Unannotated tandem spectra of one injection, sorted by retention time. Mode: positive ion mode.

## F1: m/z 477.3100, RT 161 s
133.0845 (9999)
279.1430 (5278)
251.1240 (4284)
249.0950 (4223)
89.0575 (4162)
265.1085 (3540)
187.0770 (3479)
247.0933 (3105)
364.2376 (2981)
335.1413 (2856)
265.1447 (2732)
154.0419 (2546)
185.1373 (2361)
181.0526 (2298)
267.1607 (2298)
132.0550 (2236)
357.1576 (2236)
177.1150 (2174)
268.1045 (2174)
257.0496 (2112)
259.0425 (2112)
119.0871 (2049)
183.0837 (2049)
189.0214 (2049)
227.0183 (2049)
267.1206 (2049)
268.1534 (2049)
283.1125 (2049)

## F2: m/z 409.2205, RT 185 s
409.2176 (9999)
391.2120 (1786)
407.2022 (1704)
91.0553 (990)
205.1236 (974)
145.0991 (893)
407.2394 (861)
93.0692 (844)
221.0735 (763)
223.0952 (731)
347.2206 (665)
110.0677 (617)
389.1898 (617)
155.0495 (601)
99.0372 (584)
117.0703 (568)
125.0593 (568)
168.0804 (568)
289.1015 (568)
307.1653 (568)
394.0546 (568)
113.0608 (552)
265.1468 (552)
373.1854 (552)
130.0897 (536)
189.0871 (536)
213.0826 (536)
351.1689 (536)

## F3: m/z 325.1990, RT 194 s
325.1986 (9999)
121.0680 (1990)
323.1828 (1865)
181.0434 (1741)
133.1035 (1666)
145.0614 (1642)
219.1337 (1542)
231.1324 (1244)
175.1129 (1194)
137.0592 (1169)
117.0703 (1119)
188.1162 (1119)
102.0926 (1094)
144.0868 (995)
166.1624 (970)
171.1146 (970)
153.0967 (920)
293.2437 (920)
201.1302 (895)
140.0941 (870)
203.0751 (870)
91.0543 (846)
109.0650 (846)
125.0604 (846)
213.0274 (846)
107.0472 (821)
107.0889 (821)
122.0654 (821)

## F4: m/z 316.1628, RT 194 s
107.0491 (9999)
133.0643 (5341)
105.0704 (2442)
223.0749 (925)
108.0507 (845)
237.0941 (833)
211.0751 (799)
127.0791 (742)
103.0585 (731)
199.0749 (662)
205.1007 (662)
97.0637 (605)
106.0758 (605)
121.0648 (571)
251.1111 (525)
129.0718 (491)
134.0663 (479)
168.0545 (479)
225.0960 (479)
238.1001 (468)
155.0916 (434)
167.0338 (434)
240.0976 (434)
124.0374 (411)
205.0437 (411)
93.0735 (399)
119.0828 (399)
137.0979 (399)

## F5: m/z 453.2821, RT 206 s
453.2801 (9999)
451.2620 (3708)
451.2299 (2444)
337.1238 (1067)
394.2285 (604)
185.0993 (576)
308.1083 (576)
130.1306 (562)
361.1505 (548)
124.0891 (534)
222.1334 (534)
317.1360 (534)
163.0545 (520)
197.0938 (520)
198.1448 (520)
330.1183 (520)
206.1144 (506)
285.0828 (506)
326.9635 (506)
349.0784 (506)
166.8408 (492)
193.0842 (492)
171.0443 (478)
279.1276 (478)
180.1450 (464)
312.0322 (464)
327.1832 (464)
71.9094 (449)

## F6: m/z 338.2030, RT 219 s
338.2019 (9999)
223.0869 (4094)
91.0572 (2951)
123.0819 (2348)
137.0637 (2348)
107.0488 (2108)
136.0832 (2108)
237.0832 (2047)
109.0650 (1927)
143.0798 (1927)
152.8972 (1927)
319.1857 (1927)
83.0854 (1867)
119.0828 (1867)
147.0855 (1867)
180.1104 (1806)
198.1197 (1806)
199.1037 (1806)
320.9457 (1806)
263.1039 (1686)
121.0618 (1506)

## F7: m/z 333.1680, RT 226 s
226.0923 (9999)
137.0584 (9833)
255.0860 (9164)
51.0275 (6664)
184.0039 (6664)
210.1249 (6664)
143.0537 (6498)
208.0806 (6498)
125.0589 (6332)
214.0578 (6332)
185.1050 (6166)
141.0032 (6000)
223.1346 (6000)
123.0797 (5834)
73.0403 (5668)
77.0387 (5668)
308.1680 (5668)
153.0500 (5497)
157.0747 (5497)
180.1105 (5497)
180.9962 (5497)
200.1150 (5497)
210.0674 (5497)
71.9297 (5331)
109.0653 (5331)
253.1144 (5331)
149.0574 (5165)
151.0689 (5165)

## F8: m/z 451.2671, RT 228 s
451.2663 (9999)
449.2504 (2978)
245.1437 (1019)
127.0415 (926)
391.1972 (879)
193.0938 (864)
223.0715 (818)
337.1668 (818)
151.0280 (787)
207.0995 (787)
291.1586 (741)
263.1267 (725)
433.2069 (725)
123.0820 (679)
293.1384 (679)
153.0930 (648)
387.2184 (633)
151.0754 (602)
157.0697 (602)
149.0858 (586)
283.1263 (586)
124.0826 (571)
140.0518 (571)
304.1101 (571)
433.2606 (571)
86.0984 (555)
261.1291 (555)
267.1519 (555)

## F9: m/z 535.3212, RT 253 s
535.3222 (9999)
533.3117 (5917)
477.2778 (4423)
419.2419 (2381)
209.1189 (1727)
517.2814 (1675)
333.1624 (1492)
519.3238 (1413)
340.1166 (1388)
381.1875 (1388)
153.0943 (1335)
207.0981 (1308)
433.2551 (1230)
517.3184 (1230)
124.0848 (1178)
435.2503 (1125)
417.2327 (1099)
137.0561 (1073)
300.1557 (1073)
363.2162 (1073)
405.2214 (1073)
205.0909 (1047)
475.2618 (1047)
155.0645 (1021)
176.1165 (1021)
99.0450 (995)
194.1400 (995)
226.0863 (995)

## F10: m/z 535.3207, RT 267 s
535.3163 (9999)
533.3074 (5620)
335.1838 (2881)
333.1674 (1999)
335.1486 (1738)
267.1546 (1500)
177.0579 (1452)
280.1549 (1405)
379.2096 (1214)
380.2120 (1214)
89.0596 (1190)
121.0631 (1142)
309.1675 (1142)
364.2184 (1119)
352.2158 (1095)
107.0846 (1047)
193.1200 (1047)
235.1339 (1047)
294.1789 (1023)
147.0807 (1000)
517.3041 (976)
105.0738 (904)
135.0842 (904)
199.0626 (904)
301.1707 (904)
77.0422 (881)
111.0821 (881)
121.0993 (881)

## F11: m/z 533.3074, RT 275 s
533.3069 (9999)
531.2867 (2768)
417.2258 (2558)
199.0936 (1593)
249.1456 (1566)
309.1656 (1540)
393.2280 (1435)
249.1028 (1410)
277.1034 (1384)
307.1571 (1332)
457.2457 (1332)
251.1266 (1279)
294.1721 (1201)
135.0444 (1175)
331.1582 (1149)
335.1847 (1149)
275.1324 (1122)
299.0767 (1097)
123.1156 (1044)
147.1193 (1018)
268.0295 (1018)
300.1660 (1018)
477.2866 (1018)
161.0958 (992)
213.1099 (992)
320.1292 (992)
333.2000 (992)
351.2100 (992)

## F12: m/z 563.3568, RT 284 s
563.3558 (9999)
561.3361 (3757)
177.0562 (2413)
447.2678 (1990)
505.3070 (1617)
217.0865 (1467)
293.1417 (1467)
189.0901 (1393)
361.1964 (1393)
117.0683 (1368)
445.2532 (1368)
371.1553 (1294)
183.1378 (1268)
187.0746 (1244)
267.1596 (1244)
279.1761 (1169)
184.0696 (1119)
397.2128 (1119)
121.1024 (1094)
269.1133 (1070)
377.2271 (1070)
213.1069 (1045)
355.1737 (1045)
463.2599 (1045)
217.1519 (995)
325.1310 (970)
493.3085 (970)
219.1047 (945)

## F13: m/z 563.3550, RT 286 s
563.3581 (9999)
561.3475 (5546)
227.1282 (1854)
401.2178 (1816)
175.0974 (1529)
213.1150 (1415)
189.1150 (1205)
505.3190 (1166)
529.3019 (1128)
251.1254 (1109)
217.1066 (1090)
359.2068 (1070)
369.1956 (1070)
183.1019 (1033)
171.1032 (1013)
225.1082 (1013)
267.1591 (918)
347.1503 (918)
383.2155 (918)
511.2715 (918)
512.2852 (918)
214.1154 (898)
448.2799 (898)
525.2725 (898)
125.0958 (879)
373.2199 (879)
415.2321 (879)
417.2229 (879)

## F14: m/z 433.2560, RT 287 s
433.2563 (9999)
227.1255 (1793)
139.1130 (1465)
97.1013 (1363)
95.0852 (1237)
415.2605 (1237)
245.1421 (1212)
320.1934 (1212)
333.1690 (1161)
193.0621 (1136)
209.0958 (1061)
317.1646 (1061)
377.2320 (1061)
431.2404 (1010)
99.0472 (959)
109.1067 (934)
111.0792 (909)
165.0528 (884)
203.9929 (884)
167.1162 (859)
241.1047 (859)
338.1119 (859)
431.2832 (859)
134.0558 (833)
167.0699 (833)
246.9937 (833)
108.0898 (808)
147.0469 (808)

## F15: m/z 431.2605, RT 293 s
431.2616 (9999)
125.0944 (819)
287.1480 (791)
139.0752 (706)
149.0972 (692)
265.0771 (635)
345.2124 (635)
215.1572 (621)
289.1397 (551)
105.0675 (537)
121.1101 (537)
209.1588 (522)
333.1669 (522)
99.0775 (508)
149.1357 (508)
189.0932 (508)
132.0548 (480)
293.1334 (480)
113.0607 (466)
137.0978 (466)
183.1105 (466)
185.0152 (466)
203.1488 (466)
223.0926 (466)
259.0808 (466)
268.1694 (466)
185.1371 (452)
197.0110 (452)

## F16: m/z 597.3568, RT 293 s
597.3589 (9999)
595.3451 (1445)
353.2212 (1077)
143.1119 (950)
353.1872 (912)
227.1296 (646)
109.0629 (596)
125.0950 (596)
409.1804 (583)
407.2012 (558)
543.3415 (545)
183.1030 (532)
223.1275 (532)
193.1115 (520)
423.2023 (520)
171.1014 (507)
207.0919 (494)
317.2102 (494)
351.2058 (482)
131.0863 (469)
197.0769 (469)
272.1726 (469)
99.0388 (456)
239.0832 (456)
378.1990 (456)
399.2449 (456)
409.2316 (456)
411.2300 (456)

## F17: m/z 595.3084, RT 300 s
595.3079 (9999)
593.3297 (3767)
209.0793 (3435)
407.2065 (2927)
409.2174 (2391)
435.2057 (1883)
151.0787 (1654)
227.1292 (1501)
133.0976 (1374)
179.1060 (1374)
213.1129 (1374)
593.2775 (1374)
303.1717 (1349)
209.1195 (1323)
301.0994 (1297)
95.0838 (1272)
183.1015 (1272)
237.1423 (1272)
350.2367 (1272)
210.0817 (1247)
539.2820 (1221)
184.0751 (1171)
273.1792 (1171)
437.2195 (1171)
381.2146 (1145)
121.1014 (1119)
189.1116 (1119)
409.2670 (1119)

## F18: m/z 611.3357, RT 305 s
437.2156 (9999)
451.2302 (7319)
211.0942 (7216)
609.3366 (6288)
385.1759 (6185)
423.2010 (6082)
125.0944 (5773)
139.0729 (5670)
497.2735 (5566)
407.2386 (5360)
175.0971 (5154)
207.1396 (5154)
215.1447 (4845)
609.2791 (4433)
158.0994 (4329)
247.0866 (4329)
149.0931 (4226)
481.2218 (4226)
608.7282 (4123)
226.1489 (4020)
595.3408 (4020)
194.1097 (3917)
227.1280 (3917)
459.1210 (3917)
245.2066 (3814)
137.1363 (3711)
211.1295 (3711)
345.2084 (3711)

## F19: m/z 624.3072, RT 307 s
622.0289 (9999)
540.0062 (1472)
393.9704 (734)
624.3047 (707)
477.9909 (668)
558.0156 (583)
413.9785 (437)
541.0101 (434)
437.2136 (393)
475.9952 (352)
209.0783 (345)
415.9726 (306)
289.9436 (284)
331.9561 (253)
435.1985 (242)
351.9616 (218)
455.9865 (210)
227.1309 (201)
373.9695 (179)
168.0041 (173)
353.9565 (173)
204.9725 (159)
395.9688 (159)
559.0140 (157)
622.3920 (151)
436.2012 (144)
438.2163 (138)
329.9615 (135)

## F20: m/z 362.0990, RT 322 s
321.0641 (9999)
151.0397 (6825)
303.0543 (6445)
229.0872 (3315)
285.0442 (2566)
105.0332 (2084)
267.0360 (1683)
256.0027 (1324)
275.0174 (1139)
274.0153 (1129)
278.0454 (862)
304.0604 (821)
322.0682 (801)
260.0401 (718)
301.0127 (718)
286.0482 (688)
95.0496 (637)
201.1492 (606)
230.0915 (595)
319.0258 (585)
151.0656 (565)
152.0445 (554)
223.0094 (544)
158.0519 (534)
249.1147 (524)
242.0294 (493)
259.0272 (452)
279.0584 (452)

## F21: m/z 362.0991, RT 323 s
321.0653 (9999)
151.0390 (7519)
303.0552 (4528)
229.0870 (3962)
105.0340 (2800)
285.0440 (2434)
267.0319 (2381)
274.0161 (1867)
319.0241 (1335)
322.0695 (1003)
278.0482 (873)
230.0884 (794)
304.0554 (637)
323.0700 (619)
152.0430 (593)
119.0842 (576)
292.0263 (567)
306.0455 (558)
255.9969 (489)
260.0335 (471)
241.0160 (454)
286.0486 (445)
135.0791 (428)
301.0142 (428)
229.9623 (419)
77.0387 (401)
267.1288 (401)
217.1452 (393)

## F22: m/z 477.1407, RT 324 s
321.0646 (9999)
229.0861 (9096)
151.0392 (6450)
303.0543 (4790)
285.0430 (3244)
105.0330 (2912)
267.0335 (2402)
322.0687 (1686)
230.0894 (1354)
304.0559 (1214)
323.0705 (809)
268.0358 (723)
305.0566 (464)
286.0463 (458)
152.0441 (425)
321.1241 (425)
153.0457 (418)
223.1047 (325)
475.2660 (319)
125.0993 (312)
148.1283 (312)
145.1099 (299)
260.0326 (285)
315.1532 (285)
363.1839 (285)
475.3035 (285)
247.1314 (279)
225.0304 (272)

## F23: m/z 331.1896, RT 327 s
225.0424 (9999)
223.0643 (3916)
226.0437 (2024)
299.0612 (1880)
281.0488 (1501)
227.0264 (1305)
207.0296 (1031)
224.0589 (718)
228.0268 (652)
209.0124 (614)
109.0942 (574)
267.0305 (561)
283.0281 (561)
178.0796 (483)
181.1247 (483)
322.0669 (470)
208.0359 (457)
266.9962 (457)
135.1116 (444)
143.0917 (444)
95.0838 (431)
139.1153 (431)
161.9792 (431)
207.1307 (431)
246.0367 (431)
294.2131 (431)
243.0583 (418)
135.0791 (405)

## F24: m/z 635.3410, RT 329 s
635.3402 (9999)
249.1104 (2258)
409.2203 (2157)
447.2350 (2147)
633.3489 (1041)
475.2303 (903)
227.1292 (793)
189.1082 (784)
211.0927 (636)
149.0945 (617)
451.2324 (535)
171.0991 (525)
369.2221 (507)
163.1113 (498)
203.1064 (498)
327.1113 (479)
133.0875 (470)
207.0943 (461)
476.2265 (461)
317.1361 (442)
582.3337 (396)
250.1131 (387)
448.2484 (387)
463.2911 (378)
272.1467 (369)
348.2721 (369)
93.0701 (359)
191.1438 (359)

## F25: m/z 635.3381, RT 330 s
635.3416 (9999)
633.3646 (3967)
227.1280 (2851)
447.2373 (2042)
249.1130 (2019)
409.2252 (1971)
191.1054 (1662)
307.1884 (1639)
430.2461 (1615)
121.1001 (1520)
475.2320 (1520)
211.0963 (1496)
179.1028 (1472)
171.1008 (1426)
161.0934 (1378)
147.0808 (1258)
137.0957 (1235)
437.2204 (1188)
302.1775 (1116)
633.4251 (1069)
254.1177 (1045)
291.1588 (1045)
209.1564 (998)
197.1012 (974)
183.1062 (950)
373.2203 (903)
390.2573 (903)
393.2179 (903)

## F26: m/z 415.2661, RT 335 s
415.2666 (9999)
199.1679 (464)
263.0839 (383)
243.1207 (368)
259.0811 (309)
151.0731 (280)
179.0589 (280)
266.1484 (273)
403.1194 (265)
247.0907 (258)
189.1584 (251)
263.1227 (251)
313.6737 (243)
365.1694 (243)
95.0508 (236)
157.0795 (236)
166.0854 (236)
159.0776 (228)
201.1133 (228)
171.1147 (221)
331.9916 (221)
405.1490 (221)
231.0241 (192)
307.1660 (177)
383.2213 (170)
413.2618 (170)

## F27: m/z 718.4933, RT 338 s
199.1700 (9999)
200.1718 (2446)
184.0745 (2285)
227.1276 (2204)
527.3356 (1936)
189.1142 (1854)
249.1148 (1720)
267.1588 (1532)
703.3772 (1478)
157.0959 (1371)
89.0559 (1317)
221.1548 (1317)
233.1168 (1263)
465.2817 (1263)
253.1471 (1236)
315.1559 (1183)
175.0986 (1156)
689.3829 (1156)
703.4142 (1156)
133.0845 (1129)
503.2976 (1129)
546.3683 (1129)
191.1356 (1102)
321.2526 (1102)
329.1748 (1075)
401.2273 (1075)
184.1119 (1048)
207.1367 (1048)

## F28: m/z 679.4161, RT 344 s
679.4175 (9999)
677.3865 (1341)
491.3118 (808)
184.0738 (690)
227.1271 (674)
145.1037 (526)
153.0943 (393)
111.0834 (385)
226.1269 (371)
151.1153 (363)
451.2316 (363)
211.0990 (356)
161.1287 (341)
477.2860 (334)
109.0660 (311)
189.1121 (311)
476.2220 (311)
163.1243 (304)
97.0684 (296)
191.1096 (296)
676.3979 (296)
245.1483 (282)
492.3083 (282)
120.0911 (274)
123.0832 (274)
317.1737 (274)
398.2363 (274)
559.2581 (274)

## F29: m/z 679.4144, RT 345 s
679.4178 (9999)
677.3655 (7861)
515.3298 (1622)
184.0710 (1472)
163.1134 (1171)
189.1171 (1153)
475.2276 (1153)
123.0398 (1053)
493.2375 (986)
127.1102 (920)
227.1248 (920)
643.3882 (836)
491.3146 (820)
393.2170 (786)
355.2172 (769)
483.3406 (769)
449.2688 (736)
267.1174 (719)
437.2090 (719)
156.1403 (685)
163.0708 (669)
676.3702 (652)
270.1987 (635)
491.2166 (635)
123.1172 (619)
179.0668 (619)
225.1080 (619)
228.1306 (619)

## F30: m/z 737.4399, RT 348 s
737.4416 (9999)
735.4270 (3230)
351.2104 (2517)
549.3436 (2090)
125.0938 (1996)
191.1094 (1662)
227.1265 (1544)
159.1195 (1496)
435.2343 (1235)
567.3258 (1211)
215.1428 (1164)
257.1549 (1164)
133.0816 (1116)
407.2505 (1092)
411.2270 (1092)
734.4322 (1092)
337.2076 (1069)
441.2296 (1069)
577.3321 (1069)
153.0967 (1045)
189.1117 (1045)
289.1805 (1021)
576.3175 (1021)
393.2012 (998)
219.1425 (974)
373.2084 (974)
99.0449 (926)
151.1088 (926)

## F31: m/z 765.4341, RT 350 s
765.4364 (9999)
763.4175 (2284)
437.2085 (1815)
577.3338 (1623)
227.1276 (1059)
391.2256 (1018)
245.1460 (839)
207.1324 (812)
184.0676 (798)
151.0705 (715)
539.3015 (688)
578.3375 (688)
579.3450 (688)
665.3419 (660)
163.0733 (646)
291.1644 (646)
189.1147 (633)
351.2171 (619)
762.4177 (619)
611.3434 (605)
438.2154 (591)
191.1318 (578)
609.3251 (550)
353.2269 (536)
415.2235 (536)
610.2670 (536)
247.1406 (523)
249.1447 (523)

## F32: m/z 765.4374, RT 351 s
765.4382 (9999)
437.2169 (2602)
763.4295 (2461)
351.2152 (1943)
227.1279 (1238)
577.3322 (940)
399.2345 (925)
189.1080 (799)
157.0863 (784)
251.1240 (768)
762.4173 (752)
205.1220 (659)
225.1171 (643)
351.1778 (643)
149.1432 (627)
435.2378 (627)
151.1141 (611)
401.2344 (611)
435.2045 (611)
478.2450 (611)
109.0643 (596)
369.2256 (596)
375.2321 (596)
447.2093 (596)
425.2275 (580)
475.2578 (580)
493.3258 (580)
681.4257 (580)

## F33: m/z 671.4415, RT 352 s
671.4465 (9999)
95.0856 (2162)
669.4308 (2004)
227.1273 (1982)
189.1126 (1780)
485.3190 (1689)
149.1335 (1351)
107.0866 (1216)
467.3189 (1194)
321.2271 (1171)
167.1059 (1149)
145.0998 (1103)
381.1984 (1103)
349.1801 (1081)
397.2094 (1036)
175.0939 (1014)
125.0953 (969)
137.0607 (969)
215.1532 (923)
483.3167 (923)
177.1348 (901)
244.0574 (901)
333.2103 (901)
392.2306 (901)
85.0611 (878)
89.0634 (878)
171.1215 (878)
469.2618 (878)

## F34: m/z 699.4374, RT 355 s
699.4430 (9999)
697.4203 (3466)
137.1011 (2088)
227.1319 (1644)
275.2024 (1533)
696.4202 (1511)
681.4237 (1444)
475.2314 (1289)
605.4233 (1289)
159.1203 (1267)
371.1674 (1200)
163.1192 (1155)
255.1343 (1155)
209.1201 (1133)
213.1105 (1111)
391.2449 (1089)
696.3596 (1089)
433.2954 (1044)
469.3415 (1044)
427.2289 (956)
513.2454 (956)
251.1642 (933)
307.2036 (933)
147.1000 (911)
276.1991 (911)
349.2459 (911)
262.0319 (889)
606.4244 (889)

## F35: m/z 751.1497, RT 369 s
309.2795 (9999)
749.4424 (3708)
177.1136 (2729)
310.2826 (2646)
747.4464 (2167)
227.1294 (1896)
133.0856 (1833)
748.4344 (1792)
166.0919 (1500)
275.1971 (1500)
748.5065 (1500)
561.3486 (1229)
125.0973 (1188)
171.0949 (1146)
437.2156 (1125)
595.3646 (1125)
611.3303 (1104)
691.4075 (1083)
283.1790 (1063)
95.0870 (1042)
117.0940 (1042)
481.2613 (1000)
121.1028 (896)
407.2502 (896)
429.2524 (896)
525.2888 (896)
221.1398 (875)
277.2185 (875)

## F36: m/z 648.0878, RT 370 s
309.2780 (9999)
310.2830 (3320)
133.0856 (1979)
89.0593 (1546)
177.1108 (1517)
109.0997 (857)
311.2862 (684)
213.1111 (533)
239.1543 (528)
218.0971 (498)
175.0975 (474)
437.2402 (449)
463.2434 (420)
525.2851 (408)
95.0839 (396)
353.3033 (396)
124.0809 (390)
265.2535 (360)
283.1708 (348)
333.1499 (342)
393.2099 (336)
121.1007 (330)
137.1002 (330)
481.2568 (330)
265.1647 (324)
289.1730 (324)
149.1324 (306)
227.1274 (306)

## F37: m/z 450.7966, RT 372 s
227.1999 (9999)
228.2048 (2221)
109.1037 (1326)
196.0843 (1200)
449.2860 (825)
243.1994 (806)
163.1445 (771)
333.1992 (735)
189.0515 (681)
184.1253 (663)
235.1522 (663)
308.6923 (663)
89.0566 (645)
272.1433 (609)
313.2118 (609)
169.1250 (591)
201.1189 (591)
265.2524 (591)
317.1537 (591)
139.0730 (573)
187.1588 (573)
205.0950 (573)
262.0480 (573)
121.1102 (555)
135.0880 (555)
222.1123 (555)
334.1941 (555)
362.7113 (555)

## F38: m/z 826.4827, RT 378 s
245.1394 (9999)
313.2746 (8422)
227.1284 (7441)
483.3681 (3894)
189.1131 (1925)
246.1427 (1649)
484.3711 (1631)
314.2756 (1506)
228.1303 (1052)
325.2722 (864)
485.3773 (793)
239.2354 (740)
171.1033 (704)
277.2226 (535)
139.1105 (526)
125.0985 (464)
184.0728 (464)
190.1161 (464)
159.0800 (454)
229.1351 (446)
109.1004 (437)
265.1810 (437)
247.1421 (428)
361.2374 (401)
824.5305 (392)
97.0650 (374)
228.0865 (365)
157.1044 (356)

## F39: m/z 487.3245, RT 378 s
487.3248 (9999)
485.3380 (2370)
177.1134 (1090)
213.2105 (1035)
243.1349 (1035)
179.1787 (981)
189.1391 (981)
221.0717 (981)
109.0972 (926)
175.1115 (926)
319.0645 (899)
101.0627 (872)
161.0983 (872)
247.2032 (872)
327.2516 (872)
119.0871 (845)
217.1346 (845)
277.1430 (845)
123.0486 (817)
184.9936 (817)
209.1186 (817)
257.1516 (817)
280.3514 (817)
311.2628 (817)
159.0773 (763)
203.1352 (735)
485.2900 (735)
123.1127 (681)

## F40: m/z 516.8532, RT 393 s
133.0864 (9999)
333.1913 (7955)
515.3436 (7955)
289.1644 (7831)
189.1117 (6871)
303.1425 (6387)
514.3571 (6025)
227.1259 (5424)
283.1768 (5424)
375.1986 (5182)
147.1216 (4820)
218.1912 (4820)
81.0701 (4337)
353.1980 (4219)
157.0984 (4098)
200.0780 (4098)
285.0457 (4098)
99.0429 (3977)
117.0930 (3977)
184.0719 (3977)
382.2687 (3977)
139.0753 (3857)
177.1103 (3857)
209.1388 (3857)
229.1927 (3857)
265.1796 (3857)
465.2688 (3857)
195.1122 (3736)

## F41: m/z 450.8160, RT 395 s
369.2978 (9999)
370.3004 (8305)
289.1632 (7997)
419.2268 (7382)
217.1161 (7231)
377.2126 (7074)
177.1109 (6923)
334.1978 (6923)
131.0728 (6767)
449.2981 (6000)
168.0597 (5693)
175.0945 (5693)
231.2082 (5693)
239.0989 (5693)
333.1888 (5537)
261.1398 (5385)
318.7091 (5229)
201.1246 (5078)
81.9295 (4921)
290.1759 (4921)
315.1255 (4921)
375.1954 (4921)
165.0605 (4768)
178.1141 (4768)
145.0614 (4614)
145.0878 (4614)
265.1585 (4614)
133.0853 (4460)

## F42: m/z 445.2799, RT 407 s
443.3333 (9999)
255.2326 (1308)
445.2790 (339)
256.2349 (265)
135.0461 (210)
309.2753 (184)
443.4416 (170)
443.1500 (166)
97.0630 (151)
89.0564 (140)
165.1550 (136)
119.0827 (133)
125.0938 (125)
174.0735 (122)
174.1024 (122)
157.1006 (118)
211.2030 (118)
310.2869 (118)
105.0778 (114)
115.0771 (114)
255.1909 (114)
319.3034 (114)
257.2422 (111)
267.2149 (111)
389.3339 (103)

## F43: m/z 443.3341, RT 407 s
443.3340 (9999)
255.2311 (1138)
256.2354 (320)
135.0466 (196)
309.2783 (179)
218.0941 (131)
125.0904 (110)
255.2646 (107)
196.0842 (105)
95.0904 (98)
111.0428 (96)
193.1647 (96)
97.0654 (93)
235.1735 (91)
257.1931 (86)
267.1693 (86)
90.0660 (84)
92.0632 (84)
163.0885 (81)
123.0818 (74)
137.1282 (74)
143.0739 (74)
149.0263 (74)
158.1048 (74)
175.1076 (74)
191.1051 (74)
307.2000 (74)
131.0841 (72)

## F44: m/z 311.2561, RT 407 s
161.0964 (9999)
135.0444 (6181)
162.0986 (1466)
150.0716 (1216)
136.0496 (1198)
146.0720 (1000)
177.0550 (784)
91.0533 (534)
147.0422 (405)
92.0246 (362)
105.0653 (327)
107.0590 (310)
311.2560 (310)
123.0464 (302)
80.0566 (293)
114.0369 (293)
189.1281 (293)
129.0695 (284)
133.1017 (284)
162.1286 (276)
175.0180 (276)
99.0805 (267)
105.0298 (267)
109.1003 (267)
135.1045 (267)
107.0858 (259)
151.0730 (259)
161.9588 (259)

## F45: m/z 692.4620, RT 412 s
692.4628 (9999)
283.2638 (970)
255.2294 (410)
309.2788 (410)
184.0730 (355)
690.4420 (346)
256.2327 (341)
463.2534 (300)
257.2374 (282)
191.1313 (278)
229.1554 (278)
355.2584 (269)
211.0940 (264)
284.2656 (259)
689.3853 (255)
89.0595 (250)
310.2787 (250)
689.4542 (250)
189.1122 (241)
425.2208 (223)
96.0903 (209)
690.3599 (205)
133.0855 (200)
178.1175 (200)
453.3360 (200)
507.3000 (200)
167.1624 (191)
196.0525 (191)

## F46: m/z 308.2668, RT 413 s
161.0959 (9999)
135.0444 (9149)
146.0722 (1239)
105.0712 (1037)
93.0718 (792)
150.0671 (735)
153.1263 (691)
134.1018 (562)
91.0502 (547)
203.1056 (547)
105.0335 (519)
185.1346 (519)
155.0048 (490)
205.0922 (475)
163.0326 (461)
181.0308 (461)
221.1038 (447)
109.0671 (432)
109.1018 (418)
161.0652 (389)
95.0857 (375)
177.0549 (375)
203.0813 (360)

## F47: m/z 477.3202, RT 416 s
225.0433 (9999)
299.0610 (6884)
223.0654 (6845)
281.0494 (1910)
300.0628 (1670)
355.0727 (1577)
303.0181 (1317)
477.3230 (1317)
227.0259 (1206)
285.0099 (1169)
207.0339 (1058)
226.0455 (1058)
282.0502 (1001)
167.0533 (965)
125.1012 (872)
268.9808 (872)
475.3097 (872)
297.0841 (779)
333.1447 (779)
443.3224 (779)
143.0703 (705)
282.0214 (705)
256.2267 (687)
439.2938 (687)
77.0352 (668)
203.1945 (649)
168.1166 (630)
151.0389 (594)

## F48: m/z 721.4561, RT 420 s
311.2957 (9999)
283.2645 (3903)
721.4574 (3857)
719.4319 (3203)
133.0880 (2722)
312.2948 (2425)
377.2182 (1726)
718.4583 (1384)
283.1759 (1290)
89.0624 (1276)
189.1124 (1229)
284.2654 (1135)
151.1115 (1104)
534.3472 (1104)
144.0771 (1027)
177.1138 (995)
243.1591 (995)
499.3409 (886)
109.1019 (871)
167.1071 (793)
221.1430 (793)
365.2646 (793)
507.2724 (793)
102.0703 (778)
179.0977 (762)
199.1356 (746)
331.1721 (715)
333.1422 (715)

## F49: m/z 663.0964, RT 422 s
283.2634 (9999)
333.1472 (2988)
284.2655 (1897)
309.2787 (1877)
661.3491 (1723)
661.4329 (1686)
177.1117 (1571)
173.1361 (1494)
421.2391 (1399)
149.1343 (1302)
312.2943 (1149)
109.0692 (1111)
487.3239 (1073)
211.1017 (977)
311.2932 (977)
481.2630 (958)
139.0800 (939)
437.2448 (900)
285.2692 (881)
317.1700 (881)
110.1053 (862)
181.0870 (862)
203.1091 (862)
333.1921 (862)
355.2773 (862)
405.2209 (843)
190.0741 (824)
445.2738 (824)

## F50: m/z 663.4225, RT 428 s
333.1469 (9999)
353.2671 (6362)
334.1493 (2734)
354.2701 (1082)
663.4319 (689)
661.3605 (685)
335.1525 (633)
283.2630 (449)
661.4415 (449)
309.2786 (445)
351.1567 (385)
184.0774 (377)
133.0839 (305)
355.2743 (305)
149.1327 (265)
127.1178 (256)
349.2703 (244)
191.1080 (240)
123.1160 (224)
438.3417 (220)
175.0761 (208)
239.2406 (208)
437.3384 (208)
201.1614 (204)
213.1147 (204)
374.1722 (204)
147.1118 (200)
211.0940 (196)

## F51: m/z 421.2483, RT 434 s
232.0765 (9999)
250.0863 (3847)
233.0793 (1631)
204.0819 (1590)
105.0339 (749)
251.0901 (603)
222.0903 (489)
205.0842 (349)
234.0797 (266)
206.0942 (243)
147.0434 (235)
182.0967 (200)
203.0748 (195)
207.0815 (154)
223.0975 (139)
183.0835 (135)
175.0373 (113)
252.0905 (108)

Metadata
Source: Homo sapiens
Acquired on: maXis
Study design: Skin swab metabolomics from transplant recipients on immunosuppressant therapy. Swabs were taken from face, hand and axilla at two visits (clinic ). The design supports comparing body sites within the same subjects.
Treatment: immunosuppressant therapy after organ transplant
Extract: methanol 100%
Time: lab visit
Material: face skin swab
Method: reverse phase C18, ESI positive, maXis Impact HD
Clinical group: transplant recipients, chronic illness
Side: Right
Data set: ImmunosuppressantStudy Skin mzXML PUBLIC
